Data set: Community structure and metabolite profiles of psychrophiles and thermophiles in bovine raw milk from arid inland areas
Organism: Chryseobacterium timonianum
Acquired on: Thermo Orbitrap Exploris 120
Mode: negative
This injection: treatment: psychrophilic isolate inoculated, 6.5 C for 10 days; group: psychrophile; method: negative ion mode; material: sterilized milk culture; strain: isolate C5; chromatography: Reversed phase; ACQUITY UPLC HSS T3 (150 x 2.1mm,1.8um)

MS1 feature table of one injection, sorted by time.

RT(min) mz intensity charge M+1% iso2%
4.98 467.2082 3.0e4 - - -
4.99 453.2290 1.5e5 1 32 -
4.99 297.1175 3.4e4 - - -
4.99 194.8969 1.7e4 - - -
4.99 421.1667 1.6e5 1 30 -
4.99 198.9889 1.7e4 - - -
5.00 471.2035 8.7e4 1 42 -
5.01 297.1631 3.5e4 - - -
5.01 542.2997 2.8e4 1 27 -
5.01 297.2078 1.7e4 - - -
5.01 343.1921 1.6e4 - - -
5.01 371.2446 1.6e4 - - -
5.01 471.0403 3.2e4 - - -
5.01 451.2254 2.0e4 - - -
5.01 589.1407 1.9e4 - - -
5.02 114.9344 1.2e5 - - -
5.02 388.9200 4.0e4 - - -
5.02 386.9232 2.9e4 - - -
5.02 427.2138 2.4e4 - - -
5.02 473.2195 1.6e4 - - -
5.02 779.1482 5.0e4 - - -
5.02 381.2080 3.1e4 - - -
5.03 311.2237 1.1e5 1 25 -
5.03 541.2471 2.6e4 - - -
5.03 390.9169 2.5e4 - - -
5.03 348.9006 9.5e4 1 15 100
5.03 352.8945 5.9e4 - - -
5.03 398.2064 2.1e4 - - -
5.03 483.2058 1.8e4 - - -
5.04 152.0357 1.1e5 - - -
5.04 602.3007 4.7e4 1 38 -
5.04 117.0197 3.8e4 - - -
5.04 403.2461 3.3e4 - - -
5.04 494.9711 2.7e4 - - -
5.04 525.1159 2.4e4 1 39 -
5.04 780.1521 1.6e4 - - -
5.04 957.5099 2.1e4 1 54 -
5.04 401.1618 1.6e4 - - -
5.05 423.1828 6.4e4 1 30 -
5.05 291.1610 2.6e4 - - -
5.05 194.8969 1.6e4 - - -
5.06 186.1141 4.7e4 - - -
5.06 362.1729 2.8e4 - - -
5.06 345.2072 1.8e4 - - -
5.06 383.1880 1.7e4 - - -
5.07 282.2082 2.3e5 1 21 -
5.07 382.1336 5.1e4 1 31 -
5.07 341.1798 4.2e4 - - -
5.07 399.1823 2.0e4 - - -
5.07 693.1700 1.9e4 - - -
5.07 257.0352 9.2e4 - - -
5.07 452.2089 7.1e4 1 36 -
5.07 243.1972 2.5e4 - - -
5.07 353.1799 2.0e4 - - -
5.08 355.1953 4.3e4 - - -
5.08 161.0361 1.7e4 - - -
5.08 166.9990 1.7e4 - - -
5.08 180.9897 1.6e4 - - -
5.08 657.1529 4.8e4 - - -
5.08 943.4931 1.9e4 - - -
5.08 338.7960 1.8e4 - - -
5.08 284.2684 1.7e4 - - -
5.09 525.1234 1.4e5 1 42 9
5.09 263.1659 1.1e5 1 20 -
5.09 177.9035 5.6e4 - - -
5.09 377.0865 2.5e4 - - -
5.09 337.2182 1.7e4 - - -
5.09 126.0312 1.6e4 - - -
5.09 609.1347 7.1e4 1 30 -
5.09 267.1395 2.6e4 - - -
5.09 140.9865 2.2e4 - - -
5.09 709.0602 2.1e4 - - -
5.09 475.1998 1.9e4 - - -
5.09 473.1831 1.8e4 - - -
5.09 164.0721 1.8e4 - - -
5.09 274.8909 1.6e4 - - -
5.09 139.0040 1.6e4 - - -
5.09 435.1822 1.3e5 1 37 -
5.09 200.9868 2.5e4 - - -
5.09 239.9134 2.1e4 - - -
5.09 431.3384 1.8e4 - - -
5.09 191.9468 1.7e4 - - -
5.10 114.9344 1.4e5 - - -
5.10 238.9133 1.1e5 - - -
5.10 877.3735 7.8e4 1 48 17
5.10 255.9687 2.2e4 - - -
5.10 315.2550 2.0e4 - - -
5.10 312.0958 1.9e4 - - -
5.10 384.3573 1.8e4 - - -
5.10 361.0818 1.7e4 - - -
5.10 258.9997 1.6e4 - - -
5.10 387.9710 1.6e4 - - -
5.10 355.3224 7.9e4 1 28 -
5.10 435.2298 2.0e4 - - -
5.10 485.1839 1.9e4 - - -
5.10 278.2214 1.8e4 - - -
5.10 316.8792 1.6e4 - - -
5.11 381.1746 7.1e4 1 30 -
5.11 181.0147 2.8e4 - - -
5.11 288.0674 2.6e4 - - -
5.11 555.1817 2.5e4 - - -
5.11 417.0405 1.9e4 - - -
5.11 182.0099 1.6e4 - - -
5.11 843.1612 4.0e4 - - -
5.11 299.1052 3.3e4 - - -
5.11 381.2078 2.8e4 - - -
5.11 505.2093 2.0e4 - - -
5.11 199.1345 1.7e4 - - -
5.12 634.1113 2.4e4 - - -
5.13 358.2242 5.3e4 - - -
5.13 571.1138 5.3e4 - - -
5.13 671.0414 3.8e4 1 40 -
5.13 273.0612 2.1e4 - - -
5.13 298.8805 1.8e4 - - -
5.13 218.0940 6.7e4 - - -
5.13 451.1775 5.1e4 - - -
5.13 194.9180 2.2e4 - - -
5.13 369.1352 1.9e4 - - -
5.14 489.2141 3.4e4 - - -
5.14 256.0761 1.8e4 - - -
5.15 195.1395 1.8e5 1 13 -
5.15 283.1381 2.7e4 - - -
5.15 371.1873 1.6e4 - - -
5.15 451.2250 1.6e4 - - -
5.16 317.1403 1.3e5 1 19 -
5.16 413.1980 4.7e4 1 36 -
5.16 259.1670 4.3e4 - - -
5.16 168.1398 1.7e4 - - -
5.16 476.0368 1.6e4 - - -
5.16 469.2243 1.7e4 - - -
5.16 623.4044 1.6e4 - - -
5.17 553.1788 3.3e4 - - -
5.17 459.0458 2.6e4 - - -
5.17 227.1657 1.7e4 - - -
5.17 138.8904 1.6e4 - - -
5.17 123.9024 9.9e4 - - -
5.17 285.2079 7.4e4 1 24 -
5.17 411.1822 5.6e4 1 31 -
5.17 500.0574 2.7e4 - - -
5.17 454.2249 2.3e4 - - -
5.17 198.0049 1.7e4 - - -
5.18 556.3157 8.5e4 1 39 -
5.18 317.1037 2.4e4 - - -
5.18 223.0288 2.4e4 - - -
5.18 311.1328 2.2e4 - - -
5.18 312.2270 2.2e4 - - -
5.18 180.0307 1.9e4 - - -
5.18 248.0141 4.2e4 - - -
5.18 558.3311 4.0e4 - - -
5.18 112.9554 3.1e4 - - -
5.18 604.3377 3.1e4 - - -
5.18 456.2117 2.9e4 - - -
5.18 571.1303 2.2e4 1 54 -
5.18 676.2674 1.8e4 - - -
5.18 333.2081 1.6e4 - - -
5.19 453.1929 2.1e5 1 30 -
5.19 129.0561 1.1e5 - - -
5.19 323.0465 4.6e4 - - -
5.19 721.1651 4.3e4 1 32 -
5.19 535.0037 1.8e4 - - -
5.19 212.0569 1.7e4 - - -
5.19 483.0683 1.7e4 - - -
5.19 173.0823 1.6e4 - - -
5.19 594.3089 1.6e4 - - -
5.19 118.9272 8.6e4 - - -
5.19 417.1355 4.0e4 - - -
5.20 544.9681 3.6e4 - - -
5.20 241.1814 2.6e4 - - -
5.20 374.2557 2.3e4 - - -
5.20 327.0915 1.9e4 - - -
5.20 236.9797 1.8e4 - - -
5.20 673.1476 6.7e4 1 38 -
5.20 505.2834 3.4e4 - - -
5.20 349.0083 1.6e4 - - -
5.21 421.1665 1.2e5 1 29 -
5.21 907.1725 2.5e4 - - -
5.21 116.9343 2.1e4 - - -
5.21 213.0960 8.1e4 - - -
5.21 773.0718 2.0e4 - - -
5.21 253.0935 1.6e4 - - -
5.21 193.9114 1.6e4 - - -
5.22 118.9272 7.4e4 - - -
5.22 471.2042 7.2e4 - - -
5.22 429.1951 1.6e4 - - -
5.23 487.3440 2.7e4 - - -
5.23 290.1407 2.0e4 - - -
5.23 154.9990 1.7e4 - - -
5.23 305.0827 1.8e5 1 25 -
5.23 355.1946 4.2e4 - - -
5.23 472.2077 2.9e4 - - -
5.23 687.3868 2.1e4 - - -
5.23 327.2549 1.7e4 - - -
5.24 467.2808 2.8e4 - - -
5.24 122.0000 1.9e4 - - -
5.24 146.9236 1.6e4 - - -
5.24 479.0192 2.0e4 - - -
5.24 299.0992 1.9e4 - - -
5.24 571.1131 1.8e4 - - -
5.25 421.1465 3.5e4 - - -
5.25 407.1872 2.8e4 - - -
